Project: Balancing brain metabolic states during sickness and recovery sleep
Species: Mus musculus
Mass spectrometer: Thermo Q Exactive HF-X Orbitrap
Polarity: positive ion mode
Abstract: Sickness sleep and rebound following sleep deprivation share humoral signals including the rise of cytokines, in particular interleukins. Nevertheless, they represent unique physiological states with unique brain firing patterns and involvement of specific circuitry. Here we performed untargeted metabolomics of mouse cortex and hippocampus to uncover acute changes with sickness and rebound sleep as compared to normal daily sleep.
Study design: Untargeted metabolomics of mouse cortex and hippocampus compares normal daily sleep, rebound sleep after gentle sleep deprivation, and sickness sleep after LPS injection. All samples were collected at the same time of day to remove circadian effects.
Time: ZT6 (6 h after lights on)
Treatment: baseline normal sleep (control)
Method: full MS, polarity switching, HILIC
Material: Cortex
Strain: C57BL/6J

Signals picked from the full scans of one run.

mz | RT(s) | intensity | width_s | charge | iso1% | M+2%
504.3195 | 74 | 5.6e5 | 10 | - | - | -
416.2674 | 74 | 5.3e5 | 9 | - | - | -
468.3890 | 74 | 5.2e5 | 15 | 1 | 24 | -
363.3100 | 74 | 4.7e5 | 11 | - | - | -
424.3627 | 74 | 4.4e5 | 12 | - | - | -
512.4152 | 74 | 4.0e5 | 12 | - | - | -
319.2838 | 74 | 3.3e5 | 7 | - | - | -
556.4414 | 74 | 3.2e5 | 9 | - | - | -
419.2341 | 74 | 3.1e5 | 9 | - | - | -
290.1888 | 74 | 2.7e5 | 7 | - | - | -
612.3408 | 74 | 2.6e5 | 9 | - | - | -
380.3367 | 74 | 2.5e5 | 7 | - | - | -
627.5343 | 76 | 1.7e6 | 9 | 1 | 46 | 13
599.5030 | 76 | 1.2e6 | 10 | 1 | 47 | -
515.2893 | 76 | 1.1e6 | 8 | 1 | 28 | -
551.3338 | 76 | 9.3e5 | 9 | 1 | 30 | -
788.5429 | 76 | 9.0e5 | 9 | 1 | 54 | -
790.5589 | 76 | 8.4e5 | 8 | 1 | 50 | -
812.5431 | 76 | 5.8e5 | 7 | 1 | 41 | -
904.5900 | 76 | 5.3e5 | 8 | 1 | 63 | -
880.5115 | 76 | 4.7e5 | 9 | 1 | 61 | -
834.5270 | 76 | 4.0e5 | 8 | 1 | 60 | -
352.2971 | 76 | 3.1e5 | 8 | - | - | -
902.5745 | 76 | 2.8e5 | 7 | - | - | -
212.0902 | 76 | 2.7e5 | 10 | - | - | -
73.0760 | 77 | 9.0e5 | 4 | - | - | -
625.5187 | 77 | 7.3e5 | 10 | 1 | 44 | -
651.5340 | 77 | 5.4e5 | 10 | 1 | 44 | -
346.2736 | 77 | 2.8e5 | 4 | - | - | -
876.5589 | 77 | 2.8e5 | 7 | - | - | -
518.4048 | 77 | 2.7e5 | 6 | - | - | -
762.5265 | 77 | 2.6e5 | 6 | - | - | -
339.2891 | 78 | 1.5e6 | 21 | 1 | 19 | -
504.3080 | 78 | 9.5e5 | 9 | - | - | -
347.1697 | 78 | 4.6e5 | 7 | - | - | -
588.3649 | 78 | 4.4e5 | 8 | - | - | -
466.1751 | 78 | 3.4e5 | 7 | - | - | -
425.3257 | 78 | 3.0e5 | 10 | - | - | -
618.3762 | 78 | 2.7e5 | 7 | - | - | -
548.3344 | 79 | 3.0e6 | 8 | 1 | 30 | -
417.3358 | 79 | 2.1e6 | 8 | 1 | 26 | -
299.1616 | 79 | 2.1e6 | 9 | - | - | -
90.0550 | 79 | 1.4e6 | 7 | - | - | -
399.3255 | 79 | 1.3e6 | 11 | 1 | 29 | -
520.3029 | 79 | 1.1e6 | 9 | - | - | -
532.3395 | 79 | 9.2e5 | 9 | - | - | -
293.1907 | 79 | 9.1e5 | 13 | - | - | -
562.3497 | 79 | 8.9e5 | 8 | - | - | -
433.3306 | 79 | 8.0e5 | 11 | - | - | -
271.2266 | 79 | 7.5e5 | 7 | - | - | -
604.3598 | 79 | 6.3e5 | 7 | - | - | -
68.0542 | 79 | 6.3e5 | 7 | - | - | -
530.3237 | 79 | 5.9e5 | 9 | 1 | 33 | -
644.3919 | 79 | 5.8e5 | 8 | - | - | -
449.1485 | 79 | 5.5e5 | 7 | - | - | -
546.3186 | 79 | 5.4e5 | 9 | - | - | -
68.0548 | 79 | 4.8e5 | 8 | - | - | -
600.3656 | 79 | 4.2e5 | 7 | - | - | -
603.5341 | 79 | 4.0e5 | 9 | - | - | -
544.3390 | 79 | 3.9e5 | 6 | - | - | -
421.3309 | 79 | 3.9e5 | 4 | - | - | -
554.3066 | 79 | 3.8e5 | 8 | - | - | -
616.3601 | 79 | 3.5e5 | 9 | - | - | -
511.3027 | 79 | 2.8e5 | 6 | - | - | -
576.3285 | 79 | 2.7e5 | 6 | - | - | -
572.3706 | 79 | 2.6e5 | 6 | - | - | -
107.0486 | 80 | 1.0e6 | 4 | - | - | -
258.2062 | 80 | 6.9e5 | 6 | - | - | -
435.3464 | 80 | 6.3e5 | 10 | - | - | -
297.2423 | 80 | 6.1e5 | 10 | - | - | -
295.2264 | 80 | 5.0e5 | 10 | - | - | -
295.1903 | 80 | 4.8e5 | 7 | - | - | -
246.1520 | 80 | 4.6e5 | 7 | - | - | -
253.2161 | 80 | 3.9e5 | 4 | - | - | -
267.1952 | 80 | 3.3e5 | 4 | - | - | -
776.5586 | 81 | 4.5e6 | 7 | 1 | 59 | 14
774.5425 | 81 | 3.8e6 | 8 | 1 | 40 | -
750.5436 | 81 | 3.6e6 | 7 | 1 | 53 | -
790.5375 | 81 | 3.2e6 | 7 | 1 | 46 | -
728.5579 | 81 | 3.1e6 | 8 | 1 | 52 | -
752.5587 | 81 | 2.2e6 | 7 | 1 | 54 | -
744.5531 | 81 | 2.2e6 | 8 | 1 | 48 | -
740.5218 | 81 | 1.9e6 | 8 | 1 | 54 | -
286.2009 | 81 | 1.7e6 | 8 | - | - | -
702.5423 | 81 | 1.6e6 | 6 | 1 | 50 | -
740.3677 | 81 | 1.1e6 | 6 | - | - | -
779.5777 | 81 | 6.5e5 | 7 | - | - | -
674.4015 | 81 | 4.1e5 | 4 | - | - | -
285.2421 | 81 | 3.0e5 | 8 | - | - | -
621.3099 | 82 | 4.8e6 | 8 | 1 | 38 | -
79.4952 | 82 | 3.8e6 | 7 | - | - | -
363.1909 | 82 | 3.4e6 | 7 | 1 | 23 | -
663.4529 | 82 | 3.2e6 | 9 | - | - | -
581.2421 | 82 | 3.0e6 | 8 | 1 | 26 | -
259.1689 | 82 | 2.7e6 | 8 | 1 | 20 | -
72.7020 | 82 | 2.6e6 | 7 | - | - | -
79.4960 | 82 | 2.5e6 | 6 | - | - | -
178.6174 | 82 | 2.3e6 | 7 | - | - | -
638.3362 | 82 | 2.3e6 | 6 | 1 | 46 | -
724.5271 | 82 | 2.0e6 | 7 | 1 | 55 | -
72.7026 | 82 | 1.9e6 | 7 | - | - | -
712.4527 | 82 | 1.8e6 | 8 | 1 | 49 | -
141.0658 | 82 | 1.6e6 | 8 | - | - | -
678.3315 | 82 | 1.3e6 | 7 | 1 | 40 | -
178.8657 | 82 | 1.1e6 | 8 | - | - | -
70.9217 | 82 | 1.1e6 | 7 | - | - | -
178.8681 | 82 | 1.0e6 | 7 | - | - | -
610.3349 | 82 | 9.9e5 | 10 | - | - | -
680.4797 | 82 | 9.4e5 | 6 | - | - | -
548.3001 | 82 | 9.0e5 | 8 | - | - | -
163.5807 | 82 | 8.8e5 | 7 | - | - | -
70.9223 | 82 | 8.0e5 | 4 | - | - | -
72.8135 | 82 | 7.5e5 | 4 | - | - | -
163.5829 | 82 | 7.1e5 | 6 | - | - | -
610.1832 | 82 | 4.9e5 | 7 | - | - | -
107.0491 | 83 | 3.6e6 | 8 | - | - | -
70.8102 | 83 | 3.6e6 | 7 | - | - | -
178.6148 | 83 | 2.6e6 | 8 | - | - | -
531.2737 | 83 | 2.4e6 | 9 | 1 | 41 | -
70.8108 | 83 | 2.3e6 | 7 | - | - | -
746.4577 | 83 | 1.4e6 | 7 | - | - | -
657.3737 | 83 | 1.3e6 | 8 | - | - | -
371.1010 | 83 | 1.2e6 | 9 | - | - | -
159.3242 | 83 | 1.2e6 | 7 | - | - | -
455.1807 | 83 | 1.2e6 | 7 | - | - | -
419.3152 | 83 | 1.1e6 | 9 | - | - | -
159.3263 | 83 | 1.0e6 | 7 | - | - | -
601.3114 | 83 | 8.9e5 | 8 | - | - | -
525.1796 | 83 | 8.3e5 | 11 | - | - | -
641.3793 | 83 | 7.9e5 | 6 | - | - | -
537.1649 | 83 | 7.9e5 | 6 | - | - | -
355.0696 | 83 | 6.7e5 | 7 | - | - | -
255.1589 | 83 | 5.4e5 | 10 | - | - | -
159.5752 | 83 | 4.4e5 | 4 | - | - | -
269.2110 | 83 | 4.2e5 | 12 | - | - | -
391.2838 | 84 | 4.6e6 | 10 | 1 | 30 | -
920.5915 | 84 | 4.0e6 | 7 | 1 | 54 | 21
490.4013 | 84 | 2.2e6 | 11 | - | - | -
420.2526 | 84 | 1.4e6 | 13 | - | - | -
403.2323 | 84 | 1.2e6 | 12 | - | - | -
694.4645 | 84 | 9.7e5 | 16 | - | - | -
215.1640 | 84 | 9.2e5 | 7 | - | - | -
546.3997 | 84 | 9.0e5 | 6 | - | - | -
560.3785 | 84 | 8.2e5 | 9 | - | - | -
796.5407 | 86 | 3.6e6 | 8 | 1 | 45 | -
429.3006 | 86 | 2.8e6 | 8 | - | - | -
98.9841 | 86 | 2.1e6 | 22 | - | - | -
407.2873 | 86 | 1.8e6 | 10 | - | - | -
495.3399 | 86 | 1.8e6 | 10 | - | - | -
473.3268 | 86 | 1.5e6 | 10 | 2 | 67 | -
451.8152 | 86 | 1.4e6 | 9 | - | - | -
840.5668 | 86 | 1.3e6 | 9 | 1 | 80 | -
471.3313 | 86 | 1.0e6 | 9 | - | - | -
468.3443 | 86 | 8.2e5 | 13 | - | - | -
219.1741 | 86 | 7.6e5 | 13 | - | - | -
325.1390 | 87 | 5.1e6 | 17 | - | - | -
338.3413 | 87 | 5.1e6 | 19 | 1 | 18 | -
313.1430 | 87 | 5.0e6 | 21 | - | - | -
267.2679 | 87 | 4.9e6 | 9 | 1 | 30 | -
199.0365 | 87 | 4.5e6 | 17 | - | - | -
381.2970 | 87 | 3.0e6 | 21 | - | - | -
313.2734 | 87 | 2.9e6 | 14 | - | - | -
742.6354 | 87 | 2.6e6 | 17 | 1 | 49 | -
379.2838 | 87 | 2.5e6 | 13 | 1 | 28 | -
642.6023 | 87 | 2.4e6 | 18 | 1 | 51 | -
381.2015 | 87 | 2.3e6 | 11 | - | - | -
84.6192 | 87 | 1.6e6 | 14 | - | - | -
440.4094 | 87 | 1.6e6 | 8 | - | - | -
223.0635 | 87 | 1.6e6 | 9 | - | - | -
666.4334 | 87 | 1.5e6 | 18 | 1 | 40 | -
357.2994 | 87 | 1.3e6 | 20 | - | - | -
570.2819 | 87 | 1.2e6 | 12 | - | - | -
396.3104 | 87 | 1.2e6 | 9 | - | - | -
746.5686 | 87 | 1.1e6 | 16 | 1 | 67 | -
190.1464 | 87 | 1.1e6 | 14 | - | - | -
72.0431 | 87 | 9.9e5 | 12 | - | - | -
84.6201 | 87 | 9.8e5 | 18 | - | - | -
714.6044 | 87 | 9.7e5 | 18 | - | - | -
403.2837 | 87 | 9.5e5 | 22 | - | - | -
270.2061 | 87 | 9.3e5 | 7 | - | - | -
340.3569 | 87 | 8.7e5 | 8 | - | - | -
420.3102 | 87 | 8.6e5 | 13 | - | - | -
249.2575 | 87 | 7.9e5 | 6 | - | - | -
288.2163 | 87 | 7.7e5 | 10 | - | - | -
502.3734 | 87 | 7.7e5 | 11 | - | - | -
89.6172 | 87 | 7.1e5 | 12 | - | - | -
458.4198 | 87 | 6.8e5 | 12 | - | - | -
372.3471 | 87 | 6.2e5 | 8 | - | - | -
84.5078 | 88 | 4.0e6 | 16 | - | - | -
312.3257 | 88 | 3.9e6 | 21 | - | - | -
227.2004 | 88 | 3.5e6 | 14 | - | - | -
390.3208 | 88 | 2.8e6 | 12 | - | - | -
84.5086 | 88 | 2.4e6 | 14 | - | - | -
706.5374 | 88 | 2.1e6 | 14 | 1 | 43 | -
133.0646 | 88 | 2.1e6 | 6 | - | - | -
331.2839 | 88 | 2.0e6 | 7 | - | - | -
356.2792 | 88 | 1.9e6 | 17 | - | - | -
170.1175 | 88 | 1.9e6 | 16 | - | - | -
345.2744 | 88 | 1.8e6 | 11 | - | - | -
265.2523 | 88 | 1.8e6 | 17 | - | - | -
